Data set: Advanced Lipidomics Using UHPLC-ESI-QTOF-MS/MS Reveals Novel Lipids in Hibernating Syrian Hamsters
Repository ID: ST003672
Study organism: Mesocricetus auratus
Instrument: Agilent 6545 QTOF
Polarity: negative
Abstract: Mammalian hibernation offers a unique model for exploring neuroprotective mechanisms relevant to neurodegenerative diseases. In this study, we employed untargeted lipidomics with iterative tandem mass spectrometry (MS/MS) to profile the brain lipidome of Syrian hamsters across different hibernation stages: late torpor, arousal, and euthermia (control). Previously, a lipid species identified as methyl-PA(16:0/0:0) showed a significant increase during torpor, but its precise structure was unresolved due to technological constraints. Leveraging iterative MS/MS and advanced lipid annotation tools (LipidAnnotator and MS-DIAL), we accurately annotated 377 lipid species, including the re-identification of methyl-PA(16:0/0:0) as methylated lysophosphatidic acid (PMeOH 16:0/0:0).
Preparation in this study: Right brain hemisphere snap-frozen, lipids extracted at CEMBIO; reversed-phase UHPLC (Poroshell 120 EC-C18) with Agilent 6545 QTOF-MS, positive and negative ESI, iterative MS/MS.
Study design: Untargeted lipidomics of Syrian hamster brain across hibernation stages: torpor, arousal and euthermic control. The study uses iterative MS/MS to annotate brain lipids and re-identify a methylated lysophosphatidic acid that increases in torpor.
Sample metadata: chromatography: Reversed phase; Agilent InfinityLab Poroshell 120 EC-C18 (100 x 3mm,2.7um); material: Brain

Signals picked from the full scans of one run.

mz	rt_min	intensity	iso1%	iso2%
537.029	15.44	5.8e2	-	-
93.035	15.45	7.4e2	-	-
778.590	15.45	6.0e2	-	-
288.030	15.45	5.8e2	-	-
605.022	15.47	7.8e2	-	-
306.995	15.48	5.8e2	-	-
551.009	15.49	2.0e3	-	-
701.034	15.53	5.7e2	-	-
213.185	15.53	6.9e2	-	-
117.019	15.56	6.3e2	-	-
687.022	15.58	5.9e2	-	-
523.034	15.60	1.3e3	-	-
900.943	15.62	5.8e2	-	-
306.218	15.63	6.2e2	-	-
298.156	15.65	7.0e2	-	-
137.025	15.66	5.7e2	-	-
327.185	15.67	6.6e2	-	-
242.176	15.67	6.3e2	-	-
595.994	15.72	5.9e2	-	-
353.202	15.72	7.8e2	-	-
313.169	15.73	6.0e2	-	-
186.113	15.73	5.6e2	-	-
983.018	15.73	1.6e3	-	-
551.009	15.74	1.4e3	-	-
327.183	15.74	6.5e2	-	-
605.022	15.75	7.7e2	-	-
882.982	15.77	6.6e2	-	-
605.021	15.78	8.3e2	-	-
119.946	15.78	5.9e2	-	-
565.024	15.79	1.7e3	19	-
940.957	15.82	5.7e2	-	-
240.969	15.82	7.4e2	-	-
341.199	15.84	6.3e2	-	-
647.027	15.84	1.7e3	-	-
142.020	15.86	2.4e3	-	-
773.012	15.90	6.0e2	-	-
359.186	15.90	6.2e2	-	-
313.167	15.94	6.3e2	-	-
353.203	15.94	6.6e2	-	-
298.156	15.95	7.5e2	-	-
900.942	15.95	6.8e2	-	-
773.002	15.95	6.0e2	-	-
119.946	15.95	6.8e2	-	-
732.982	15.96	9.2e2	-	-
93.034	15.98	6.1e2	-	-
482.297	15.98	5.7e2	-	-
143.021	16.00	5.9e2	-	-
465.306	16.00	5.6e2	-	-
131.034	16.02	6.4e2	-	-
253.217	16.03	8.1e2	-	-
489.190	16.03	6.2e2	-	-
551.026	16.04	1.9e3	-	-
611.276	16.04	5.9e2	-	-
119.946	16.05	7.6e2	-	-
313.166	16.05	6.0e2	-	-
889.698	16.06	5.7e2	-	-
687.023	16.06	5.7e2	-	-
99.023	16.08	9.7e2	-	-
93.045	16.08	5.9e2	-	-
900.942	16.08	5.9e2	-	-
280.978	16.09	6.9e2	-	-
130.944	16.11	5.9e2	-	-
430.017	16.12	5.7e2	-	-
485.002	16.13	8.3e2	-	-
509.019	16.13	6.5e2	-	-
327.182	16.15	8.0e2	-	-
605.018	16.15	6.6e2	-	-
552.029	16.16	5.8e2	-	-
446.962	16.17	5.6e2	-	-
389.290	16.19	5.9e2	-	-
773.005	16.21	5.8e2	-	-
610.968	16.24	5.9e2	-	-
186.113	16.25	5.8e2	-	-
938.989	16.26	6.5e2	-	-
306.026	16.26	1.0e3	-	-
298.156	16.26	6.2e2	-	-
512.020	16.28	1.2e3	-	-
551.025	16.29	2.2e3	-	-
305.057	16.30	5.8e2	-	-
312.298	16.36	6.5e2	-	-
353.203	16.36	6.4e2	-	-
299.258	16.36	5.7e2	-	-
341.198	16.37	6.0e2	-	-
898.963	16.39	6.3e2	-	-
605.022	16.41	7.1e2	-	-
101.061	16.42	5.8e2	-	-
773.009	16.43	5.8e2	-	-
692.968	16.43	8.6e2	-	-
482.297	16.45	5.9e2	-	-
237.081	16.46	6.3e2	-	-
568.975	16.46	1.3e3	-	-
157.123	16.46	6.3e2	-	-
687.022	16.48	5.6e2	-	-
446.963	16.49	6.1e2	-	-
97.931	16.49	6.6e2	-	-
860.923	16.53	5.9e2	-	-
983.018	16.53	1.3e3	-	-
955.970	16.53	6.2e2	-	-
605.021	16.57	6.6e2	-	-
131.034	16.57	5.8e2	-	-
